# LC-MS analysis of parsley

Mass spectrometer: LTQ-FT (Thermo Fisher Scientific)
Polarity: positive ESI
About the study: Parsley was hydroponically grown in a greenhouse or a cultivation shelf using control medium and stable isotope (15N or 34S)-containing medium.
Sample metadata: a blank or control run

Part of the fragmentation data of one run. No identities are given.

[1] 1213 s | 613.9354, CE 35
358.2184 (31), 510.1684 (100), 593.9588 (26), 596.1935 (31), 597.2780 (48), 611.7720 (69)

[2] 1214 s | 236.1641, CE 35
151.1042 (9), 165.9933 (100)

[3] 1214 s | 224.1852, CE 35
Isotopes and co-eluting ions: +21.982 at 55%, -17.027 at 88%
182.8720 (55), 200.8642 (4), 206.1119 (12), 207.0862 (100), 208.0279 (87), 210.0755 (5)

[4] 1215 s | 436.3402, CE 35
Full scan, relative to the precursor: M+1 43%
391.0605 (100)

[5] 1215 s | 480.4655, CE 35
284.1656 (22), 298.2128 (43), 337.8718 (56), 433.8172 (49), 435.2242 (17), 439.6830 (18), 455.8642 (13), 462.5359 (100), 464.9029 (12)

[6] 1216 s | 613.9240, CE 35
357.1371 (16), 516.0221 (13), 524.9699 (59), 533.9921 (100), 580.1260 (19), 595.9340 (15)

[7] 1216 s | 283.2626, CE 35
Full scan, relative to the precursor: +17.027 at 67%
80.9835 (6), 95.0234 (14), 96.9717 (5), 106.9754 (7), 108.9438 (14), 123.1518 (7), 135.1107 (17), 137.0748 (6), 149.0422 (14), 177.1428 (5), 213.0054 (6), 241.1830 (8), 247.1406 (40), 265.1956 (100), 266.9433 (29), 268.1237 (5)

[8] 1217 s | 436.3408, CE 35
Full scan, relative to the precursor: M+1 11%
390.4705 (13), 391.1294 (100)

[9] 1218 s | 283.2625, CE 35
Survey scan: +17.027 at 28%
95.0329 (17), 96.9811 (4), 107.0275 (7), 109.0679 (11), 121.0771 (16), 123.0824 (12), 135.0821 (23), 137.1023 (6), 149.0661 (27), 151.1140 (9), 163.1871 (6), 177.1018 (4), 183.1609 (4), 191.1949 (10), 213.0450 (9), 227.1918 (5), 241.1639 (7), 247.2737 (61), 265.2233 (100), 267.1299 (20)

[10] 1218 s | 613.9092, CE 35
357.2615 (34), 358.0921 (24), 413.4937 (100), 473.0286 (31), 575.7958 (63), 595.7680 (56)

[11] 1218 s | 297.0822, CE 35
279.3351 (17), 281.0758 (100)

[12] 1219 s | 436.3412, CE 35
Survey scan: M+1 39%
390.9609 (100)
